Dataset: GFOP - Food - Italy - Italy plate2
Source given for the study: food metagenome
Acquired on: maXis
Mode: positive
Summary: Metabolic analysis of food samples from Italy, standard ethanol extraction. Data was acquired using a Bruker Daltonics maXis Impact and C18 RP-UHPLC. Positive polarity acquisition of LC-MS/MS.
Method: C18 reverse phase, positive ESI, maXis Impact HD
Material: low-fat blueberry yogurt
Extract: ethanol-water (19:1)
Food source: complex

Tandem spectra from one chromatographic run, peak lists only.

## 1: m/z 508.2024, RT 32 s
166.085 100
120.081 94
167.090 15
121.080 8
149.058 6
289.133 3
281.066 3

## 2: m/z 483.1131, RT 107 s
153.019 100
195.030 56
321.063 21
219.029 15
303.052 14
139.040 9
127.038 7
177.015 4
167.030 4
154.017 4
133.027 3

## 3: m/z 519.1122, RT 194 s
355.044 100
357.054 16
356.049 14
339.050 14
501.099 4
358.058 4
120.081 3
226.155 3

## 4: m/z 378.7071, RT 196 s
243.087 100
377.145 33
172.085 21
244.091 18
198.065 11
200.083 8
216.076 7
110.071 6
359.130 4
190.097 3

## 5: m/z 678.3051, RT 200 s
488.264 100
278.126 29
369.139 27
616.320 24
489.270 19
241.080 19
483.185 18
611.249 17
438.160 16
101.071 16
258.111 14
337.116 13
500.203 13
351.127 12
617.329 12
372.156 12
594.218 11
385.255 9
471.239 9
367.241 9
195.075 9
465.171 8
599.297 8
243.108 8
576.193 8
391.216 7
421.133 7
213.087 6

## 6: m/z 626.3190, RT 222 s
623.032 100
624.033 26
136.075 12
541.008 8
622.028 6
129.103 4
559.018 4
215.138 3

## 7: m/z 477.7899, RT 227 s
303.049 100
304.053 17
327.214 5
143.118 4
414.246 4
256.151 3
113.024 3
242.157 3

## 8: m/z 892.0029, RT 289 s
292.129 100
421.171 75
892.002 75
136.076 54
342.238 44
181.096 36
681.922 29
681.420 28
169.134 27
197.128 21
422.174 19
275.101 18
730.379 17
258.108 16
404.147 15
211.143 15
293.130 13
183.148 12
682.423 12
264.135 12
310.213 12
617.287 12
343.242 10
731.381 10
745.932 10
137.077 9
518.218 9
746.944 8

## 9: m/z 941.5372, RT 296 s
292.129 100
941.537 95
421.172 69
136.075 65
441.307 39
181.097 28
730.955 23
231.170 21
422.173 19
293.131 19
169.134 18
617.293 16
882.996 16
275.100 15
211.144 15
825.952 15
730.384 15
731.452 14
197.128 14
731.957 13
882.493 12
310.212 12
324.228 12
258.107 12
826.454 11
615.871 10
264.135 10
616.371 9

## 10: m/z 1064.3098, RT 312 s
341.183 100
244.130 28
342.185 18
173.127 14
201.123 13
296.162 11
120.081 9
488.250 6
284.159 6
526.265 5
302.175 5
245.130 5
147.078 5
377.211 5
395.234 5
673.337 5
195.117 4
343.195 4
640.369 4
324.170 4
136.075 4
495.228 4

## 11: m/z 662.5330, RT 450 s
520.508 100
502.499 80
208.206 66
521.514 41
503.501 29
336.327 23
209.210 12
206.190 8
600.472 6
504.506 6
337.327 5
522.519 5
191.181 4
121.102 4
643.520 3
135.118 3

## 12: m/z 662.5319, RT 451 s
520.509 100
208.206 80
502.499 77
521.515 38
503.501 28
336.327 27
209.209 14
121.101 8
522.516 7
504.503 7
337.328 5
206.191 5
600.477 5
643.513 4
191.178 4
142.027 3

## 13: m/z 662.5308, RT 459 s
520.509 100
502.499 79
208.206 72
521.512 37
503.501 30
336.326 23
209.208 11
600.475 6
522.519 6
337.331 6
504.509 5
191.181 4
121.101 3
643.518 3

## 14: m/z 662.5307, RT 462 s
520.509 100
502.498 82
208.205 78
521.513 36
503.503 31
336.326 25
209.209 13
522.516 7
504.504 7
600.474 6
337.329 5
643.520 4
121.101 4
312.326 3

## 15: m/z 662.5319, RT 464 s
520.510 100
502.499 82
208.206 64
521.513 37
503.503 29
336.327 23
209.209 11
522.516 8
600.478 7
504.506 6
337.331 6
121.100 4
643.520 3

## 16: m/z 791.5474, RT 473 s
184.073 100
780.555 12
146.982 9
619.470 9
743.463 8
781.561 8
185.076 5
597.486 4
620.474 4
500.316 4

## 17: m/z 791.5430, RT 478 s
184.073 100
780.552 13
619.471 12
743.465 9
146.981 7
781.558 6
597.488 6
620.471 5
185.078 5
500.314 3

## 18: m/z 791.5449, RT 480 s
184.073 100
780.556 17
146.981 14
743.461 13
619.467 12
781.558 7
744.459 7
597.487 7
620.469 6
185.078 5
425.211 5
124.999 3
86.098 3

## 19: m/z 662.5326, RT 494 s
520.509 100
502.499 87
208.206 71
521.512 38
503.501 35
336.326 26
209.207 9
600.476 8
522.518 6
504.498 5
191.182 5
184.073 5
643.510 4
135.118 4
337.333 4
206.191 3

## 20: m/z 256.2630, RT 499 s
256.263 100
102.091 14
88.076 5

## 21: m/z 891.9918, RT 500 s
208.206 100
369.141 86
184.073 60
520.511 42
351.132 38
209.207 24
521.514 18
775.303 15
226.218 14
204.084 14
502.493 14
515.199 14
206.191 12
196.204 11
531.190 11
810.470 10
693.246 9
776.312 9
236.242 8
803.534 8
370.148 7
503.494 7
572.224 7
844.632 6
606.885 6
682.567 6
516.194 5
104.109 5

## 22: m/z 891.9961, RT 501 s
208.207 100
369.143 60
520.507 49
184.073 48
351.135 30
515.200 18
521.514 18
775.303 17
204.086 15
209.208 12
333.121 11
844.620 10
531.200 10
502.497 9
196.206 9
370.144 9
226.218 8
186.076 7
810.457 7
693.253 7
572.219 6
185.078 6
352.136 6
206.191 6
803.537 6
606.885 6
312.331 6
236.231 6

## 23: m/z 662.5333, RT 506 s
520.510 100
502.499 80
208.206 58
503.502 36
521.511 34
336.325 16
209.208 12
522.521 6
504.507 6
337.326 5
600.470 5
184.073 4
643.510 3
142.023 3

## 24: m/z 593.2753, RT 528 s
593.276 100
208.205 48
236.236 18
533.255 17
226.217 15
209.208 13
534.258 8
196.206 8
576.570 5
460.222 2

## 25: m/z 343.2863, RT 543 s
184.073 100
208.206 43
206.191 37
124.999 26
236.236 12
185.075 8
209.208 7
86.095 6
108.081 5
207.191 5

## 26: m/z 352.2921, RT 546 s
184.073 100
208.206 68
124.999 18
209.209 11
86.097 6
185.075 6
236.237 4
312.326 4

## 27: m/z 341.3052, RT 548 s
184.073 100
208.206 59
124.999 18
209.209 7
206.189 7
86.097 6
82.067 3
312.329 3

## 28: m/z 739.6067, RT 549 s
599.505 100
184.073 61
600.505 35
381.299 16
601.509 8
265.254 5
304.261 5
121.102 4
185.078 3
261.222 3
341.306 3

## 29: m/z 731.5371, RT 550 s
184.073 100
587.503 34
588.505 18
185.076 6
589.512 4
589.549 3
731.545 3

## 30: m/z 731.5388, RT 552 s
184.073 100
587.503 40
588.507 22
589.508 6
185.076 5
589.553 3
731.541 3

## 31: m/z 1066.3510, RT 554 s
184.073 100
725.557 48
726.562 21
703.574 18
666.482 18
704.578 10
542.490 8
667.487 6
185.077 6
543.492 4

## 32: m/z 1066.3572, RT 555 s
184.073 100
725.557 42
726.558 21
666.483 21
703.574 17
542.490 9
704.579 8
667.488 6
185.076 5
727.565 4

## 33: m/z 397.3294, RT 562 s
397.328 100
184.073 20
273.018 5
378.744 4

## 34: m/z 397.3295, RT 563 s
397.328 100
184.072 11
208.206 5
256.004 5

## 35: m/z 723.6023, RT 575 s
723.601 100
542.489 6
666.487 5
184.074 4
543.497 2
146.981 2
667.489 1

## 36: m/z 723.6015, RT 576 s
723.602 100
666.483 40
542.490 38
184.074 22
667.485 16
543.495 15
146.980 8
587.500 4
579.517 4
668.492 3

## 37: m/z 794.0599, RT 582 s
184.073 100
146.981 14
745.475 11
782.568 11
621.485 9
791.588 9
599.503 7
185.076 5
783.570 5
622.486 4
746.474 4

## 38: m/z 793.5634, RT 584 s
184.073 100
146.980 16
621.485 10
745.477 10
782.569 9
783.579 6
622.485 5
185.076 5
746.481 5
599.501 4
778.538 3

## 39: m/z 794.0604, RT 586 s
184.073 100
146.981 14
745.480 11
185.076 9
621.482 9
782.570 8
599.504 5
746.484 5
783.570 4
622.482 4
124.997 3
500.317 3

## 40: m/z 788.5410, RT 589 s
184.073 100
601.519 53
185.077 28
602.523 25
186.077 16
785.578 8
603.525 4
784.576 4

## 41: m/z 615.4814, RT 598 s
615.480 100
615.406 4

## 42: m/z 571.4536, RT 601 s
571.454 100
568.566 3

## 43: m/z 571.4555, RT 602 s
571.456 100
569.405 4
568.561 4

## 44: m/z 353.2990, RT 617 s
184.073 100
124.999 20
208.207 19
86.098 12
185.076 8
209.211 5

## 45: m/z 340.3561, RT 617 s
340.358 100
184.073 15
102.091 7
208.207 5
124.998 4

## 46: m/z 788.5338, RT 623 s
601.519 100
602.522 44
184.073 18
603.526 9
335.259 6
341.304 6
348.254 5
185.076 3

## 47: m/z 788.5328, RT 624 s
601.519 100
602.523 43
184.073 18
603.525 10
341.306 6
348.253 5
335.258 4
267.268 4
185.076 3

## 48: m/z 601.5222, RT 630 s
601.526 100
557.503 7
558.008 4
107.086 4
598.596 3
123.117 3

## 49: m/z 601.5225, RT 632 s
601.524 100
95.089 6
599.514 6
557.502 6
558.503 6
319.219 5
109.100 5

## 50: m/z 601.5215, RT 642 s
601.526 100
599.490 21
121.103 6
580.595 5

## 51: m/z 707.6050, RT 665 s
707.607 100
184.073 27
705.595 3
185.076 3
125.001 2
646.535 1
